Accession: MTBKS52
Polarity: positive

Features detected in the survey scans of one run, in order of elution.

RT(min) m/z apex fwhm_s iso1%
2.16 158.002 2.0e1 3 -
2.16 203.143 1.3e1 4 -
2.16 375.189 8.1e0 7 -
2.16 129.101 3.0e0 3 -
2.17 120.082 3.0e0 4 -
2.17 131.934 2.0e0 4 -
2.20 574.128 1.4e1 6 -
2.20 112.022 6.2e0 6 -
2.20 322.583 3.0e0 3 -
2.21 322.092 9.7e0 5 -
2.21 221.100 4.1e0 4 -
2.21 223.081 4.1e0 6 -
2.22 147.046 4.1e0 4 -
2.24 186.959 3.5e1 4 -
2.24 115.963 1.5e1 6 -
2.24 130.005 6.1e0 5 -
2.25 110.018 5.1e0 4 -
2.27 351.107 2.3e1 2 -
2.27 491.210 9.1e0 3 -
2.27 209.041 8.1e0 3 -
2.28 169.975 9.8e0 4 -
2.28 132.106 4.1e0 3 -
2.29 128.034 5.1e0 4 -
2.30 356.025 2.2e1 3 -
2.32 189.123 3.0e1 3 -
2.32 117.940 1.4e1 4 -
2.32 102.131 2.0e0 6 -
2.32 417.208 2.0e0 3 -
2.33 100.509 1.0e1 4 -
2.33 102.013 6.1e0 7 -
2.33 125.990 3.0e0 6 -
2.34 145.937 1.7e1 5 -
2.34 286.148 8.1e0 4 -
2.34 113.021 4.1e0 4 -
2.35 158.006 2.0e1 5 -
2.35 115.964 1.6e1 4 -
2.36 110.017 6.1e0 6 -
2.36 122.095 2.0e0 6 -
2.37 100.011 4.1e0 5 -
2.38 110.012 6.1e0 4 -
2.38 131.977 4.1e0 4 -
2.39 186.960 3.3e1 6 -
2.40 112.957 1.4e1 6 -
2.40 139.988 7.6e0 4 -
2.40 140.969 7.1e0 5 -
2.40 452.122 2.0e0 4 -
2.41 179.064 7.1e0 5 -
2.42 114.968 1.3e1 8 -
2.42 122.095 2.0e0 6 -
2.43 337.061 9.1e0 6 -
2.44 305.124 2.8e1 3 -
2.44 169.050 1.8e1 3 -
2.44 149.047 3.0e0 5 -
2.46 112.020 8.0e0 12 -
2.46 102.087 4.1e0 3 -
2.47 156.976 9.1e0 4 -
2.48 186.962 4.0e1 6 -
2.48 154.979 1.1e1 3 -
2.48 100.507 8.9e0 4 -
2.48 305.117 3.0e0 4 -
2.49 110.015 6.1e0 3 -
2.49 112.015 1.1e1 5 -
2.52 245.878 2.0e0 3 -
2.53 171.028 7.1e0 3 -
2.53 114.073 3.0e0 4 -
2.54 337.083 5.1e0 5 -
2.55 131.049 3.1e1 2 -
2.55 338.107 1.3e1 5 -
2.55 459.826 2.0e0 5 -
2.56 100.509 9.1e0 13 -
2.57 102.016 8.1e0 5 -
2.57 114.073 3.0e0 4 -
2.59 129.956 3.0e0 6 -
2.60 117.937 1.1e1 5 -
2.60 208.940 5.1e0 3 -
2.60 215.138 9.1e0 3 -
2.60 370.103 4.1e0 6 -
2.60 747.383 2.0e0 3 -
2.61 114.972 1.4e1 12 -
2.62 322.083 6.1e0 3 -
2.63 115.970 8.1e0 6 -
2.65 252.078 2.9e1 2 -
2.65 320.049 6.1e0 3 -
2.65 128.028 2.0e0 6 -
2.67 169.976 1.4e1 4 -
2.67 386.017 7.1e0 4 -
2.68 145.933 2.2e1 7 -
2.69 142.970 1.1e1 3 -
2.70 202.959 5.1e0 4 -
2.71 221.127 3.8e1 2 -
2.71 158.006 1.8e1 6 -
2.71 308.082 6.1e0 4 -
2.72 117.964 7.1e0 4 -
2.72 593.245 3.0e0 5 -
2.72 172.991 2.0e0 5 -
2.73 111.980 9.7e0 4 -
2.73 102.016 7.1e0 6 -
2.73 114.079 4.1e0 4 -
2.74 182.961 9.1e0 5 -
2.75 142.976 6.1e0 2 -
